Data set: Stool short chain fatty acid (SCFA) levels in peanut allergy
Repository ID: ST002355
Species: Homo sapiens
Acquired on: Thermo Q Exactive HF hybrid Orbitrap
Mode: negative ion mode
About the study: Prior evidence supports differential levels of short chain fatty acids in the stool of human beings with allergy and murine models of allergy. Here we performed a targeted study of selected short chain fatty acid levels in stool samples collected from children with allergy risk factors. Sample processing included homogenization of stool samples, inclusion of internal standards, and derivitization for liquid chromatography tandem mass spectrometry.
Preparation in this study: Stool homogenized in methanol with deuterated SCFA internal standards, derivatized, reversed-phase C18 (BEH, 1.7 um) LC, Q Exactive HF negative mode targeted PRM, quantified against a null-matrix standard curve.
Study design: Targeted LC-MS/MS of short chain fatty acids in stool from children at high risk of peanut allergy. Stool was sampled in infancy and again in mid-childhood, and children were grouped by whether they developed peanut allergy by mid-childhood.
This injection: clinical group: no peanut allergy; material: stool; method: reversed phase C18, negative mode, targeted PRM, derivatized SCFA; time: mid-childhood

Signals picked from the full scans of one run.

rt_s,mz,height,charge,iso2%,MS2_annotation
531,187.0731,1.1e5,-,-,
531,245.0681,5.3e4,-,-,
534,187.0730,8.3e4,-,-,
534,215.0762,5.0e4,-,-,
536,187.0731,8.4e4,-,-,
536,333.1319,5.2e4,-,-,
536,251.0686,4.9e4,-,-,
538,174.0301,6.4e4,-,-,
538,263.0788,5.6e4,-,-,
538,332.1114,5.4e4,-,-,
538,227.0573,4.9e4,-,-,
538,165.9782,9.2e4,-,-,
538,295.1313,5.0e4,-,-,
538,187.0731,1.2e5,-,-,
538,154.0401,6.5e4,-,-,
538,198.0415,5.3e4,-,-,
538,311.1012,5.3e4,-,-,
538,348.1327,5.0e4,-,-,
538,234.0882,4.8e4,-,-,
540,203.9386,6.9e4,-,-,
542,187.0732,1.2e5,-,-,
542,254.0685,5.9e4,-,-,
542,156.0307,5.3e4,-,-,
542,281.1267,4.8e4,-,-,
542,254.0897,5.1e4,-,-,
544,187.0731,1.1e5,-,-,
544,163.0253,5.2e4,-,-,
544,182.0928,5.1e4,-,-,
544,332.1115,4.8e4,-,-,
545,187.0732,1.1e5,-,-,
546,266.1049,4.9e4,-,-,
546,203.9390,7.4e4,-,-,
547,215.1285,1.4e5,-,-,
547,185.0576,5.4e4,-,-,
548,174.0299,5.0e4,-,-,
552,304.1165,6.3e4,-,-,
553,233.0870,5.5e4,-,-,
553,277.0093,5.0e4,-,-,
554,203.9386,5.7e4,-,-,
555,202.0386,6.1e4,-,-,
556,190.0384,5.7e4,-,-,
557,187.0733,1.5e5,-,-,
557,283.1313,8.2e4,-,-,
557,346.1270,6.4e4,-,-,
557,262.0847,6.0e4,-,-,
557,199.0820,5.9e4,-,-,
557,163.0983,5.5e4,-,-,
557,265.1208,5.4e4,-,-,
557,160.0871,5.3e4,-,-,
557,151.0252,5.2e4,-,-,
557,154.0249,5.2e4,-,-,
557,322.1424,5.0e4,-,-,
557,349.1170,4.9e4,-,-,
557,284.1154,7.0e4,-,-,
557,317.1005,6.1e4,-,-,
557,191.0761,5.8e4,-,-,
557,367.1274,5.4e4,-,-,
557,366.1434,5.2e4,-,-,
557,166.0249,5.2e4,-,-,
557,202.0813,4.9e4,-,-,
558,188.0226,5.2e4,-,-,
558,236.1151,7.1e4,-,-,
558,233.0871,6.3e4,-,-,
558,153.0489,5.5e4,-,-,
558,334.1270,5.3e4,-,-,
558,200.0825,5.1e4,-,-,
558,156.0769,5.1e4,-,-,
558,352.1167,5.1e4,-,-,
558,332.1115,4.9e4,-,-,
560,185.0576,7.7e4,-,-,
560,156.0307,6.2e4,-,-,
560,259.1313,6.1e4,-,-,
560,269.0897,6.0e4,-,-,
560,251.0686,5.7e4,-,-,
560,261.0741,5.7e4,-,-,
560,227.0573,5.1e4,-,-,
560,236.1039,1.2e6,-,-,C11H14N3O3-
561,163.0252,4.9e4,-,-,
562,177.0662,6.2e4,-,-,
562,299.1010,5.6e4,-,-,
562,159.9785,5.1e4,-,-,
562,233.9845,5.1e4,-,-,
562,213.0627,5.0e4,-,-,
563,281.1373,1.1e6,1,31,
563,313.1481,1.7e5,-,-,
563,275.0114,1.4e5,-,-,
563,291.1662,1.1e5,-,-,
563,231.1810,9.7e4,-,-,
563,308.1563,8.8e4,-,-,
563,205.9659,5.4e4,-,-,
563,245.1603,3.8e7,1,1,
563,246.1577,4.1e5,-,-,
563,229.1654,4.0e5,1,-,
563,242.1762,2.3e5,-,-,
563,491.3287,1.4e5,-,-,
564,182.0465,1.8e5,-,-,
564,187.0732,1.5e5,-,-,
564,329.1930,1.4e5,-,-,
564,343.1276,9.8e4,-,-,
564,233.1154,7.3e4,-,-,
564,180.0519,6.9e4,-,-,
564,337.1534,6.5e4,-,-,
564,259.0838,6.3e4,-,-,
564,302.1259,6.1e4,-,-,
564,356.1479,5.9e4,-,-,
564,350.1485,5.9e4,-,-,
564,205.0919,5.9e4,-,-,
564,358.1272,5.8e4,-,-,
564,363.1327,5.6e4,-,-,
564,318.1212,5.5e4,-,-,
564,263.1150,5.4e4,-,-,
564,290.1009,5.3e4,-,-,
564,176.0224,5.0e4,-,-,
564,170.0563,3.1e5,-,-,
564,239.1050,2.1e5,-,-,
564,378.1435,8.8e4,-,-,
564,276.1004,8.6e4,-,-,
564,174.0301,8.1e4,-,-,
564,216.0775,7.5e4,-,-,
564,159.0555,7.4e4,-,-,
564,263.0788,6.8e4,-,-,
564,254.0685,6.8e4,-,-,
564,277.0946,6.6e4,-,-,
564,333.1319,6.6e4,-,-,
564,341.1481,6.5e4,-,-,
564,357.1431,6.4e4,-,-,
564,231.0631,6.3e4,-,-,
564,300.1103,6.2e4,-,-,
564,260.0901,6.1e4,-,-,
564,268.1206,5.9e4,-,-,
564,298.1422,5.7e4,-,-,
564,381.1432,5.7e4,-,-,
564,264.0739,5.6e4,-,-,
564,229.1092,5.5e4,-,-,
564,324.1326,5.1e4,-,-,
564,151.0252,4.9e4,-,-,
565,244.1542,4.6e6,-,-,
565,172.0719,5.0e4,-,-,
565,243.1480,5.6e5,-,-,
565,245.2297,2.1e5,-,-,
565,280.1311,1.6e5,-,-,
565,242.1417,1.1e5,-,-,
565,277.0093,5.8e4,-,-,
566,196.9714,2.2e5,-,-,
566,245.0886,7.6e4,-,-,
567,211.0389,5.0e4,-,-,
568,305.1369,5.3e4,-,-,
568,236.1039,1.4e6,1,-,C11H14N3O3-
568,190.0383,5.4e4,-,-,
568,187.0732,1.3e5,-,-,
568,290.1162,6.4e4,-,-,
568,229.0497,6.1e4,-,-,
568,174.0495,6.0e4,-,-,
568,362.1486,5.9e4,-,-,
568,352.1278,5.8e4,-,-,
568,317.1005,5.7e4,-,-,
568,364.1280,5.6e4,-,-,
568,347.1376,5.1e4,-,-,
568,202.0811,4.8e4,-,-,
568,173.0575,5.0e4,-,-,
570,233.1546,4.9e4,-,-,
572,261.0742,5.5e4,-,-,
572,367.1274,5.3e4,-,-,
572,172.0720,5.1e4,-,-,
572,340.1528,4.9e4,-,-,
572,154.0249,4.9e4,-,-,
572,331.0799,2.1e5,-,-,
572,151.0252,4.9e4,-,-,
574,159.0402,5.6e4,-,-,
575,156.0770,5.4e4,-,-,
575,229.1092,5.1e4,-,-,
575,187.0733,1.7e5,-,-,
575,245.0680,6.4e4,-,-,
575,344.1477,6.1e4,-,-,
575,315.1326,6.0e4,-,-,
575,300.1104,5.9e4,-,-,
575,349.1170,5.5e4,-,-,
575,321.1318,5.0e4,-,-,
575,242.1158,5.0e4,-,-,
576,310.1165,5.2e4,-,-,
576,185.0576,5.7e4,-,-,
577,174.0859,5.4e4,-,-,
577,324.1327,5.2e4,-,-,
578,159.9785,5.1e4,-,-,
579,241.1295,1.8e5,-,-,
579,276.1025,7.9e4,-,-,
579,231.1079,5.1e4,-,-,
579,240.1199,4.3e5,-,-,
579,285.1284,1.2e5,-,-,
579,198.0667,4.9e4,-,-,
579,210.0516,7.0e4,-,-,
579,326.1010,6.3e4,-,-,
579,238.1098,6.3e4,-,-,
579,252.0739,6.2e4,-,-,
579,260.0901,5.9e4,-,-,
579,301.1420,5.2e4,-,-,
579,362.1487,5.2e4,-,-,
579,341.1117,5.1e4,-,-,
579,239.1227,4.2e7,1,-,
579,275.0998,9.3e5,-,-,
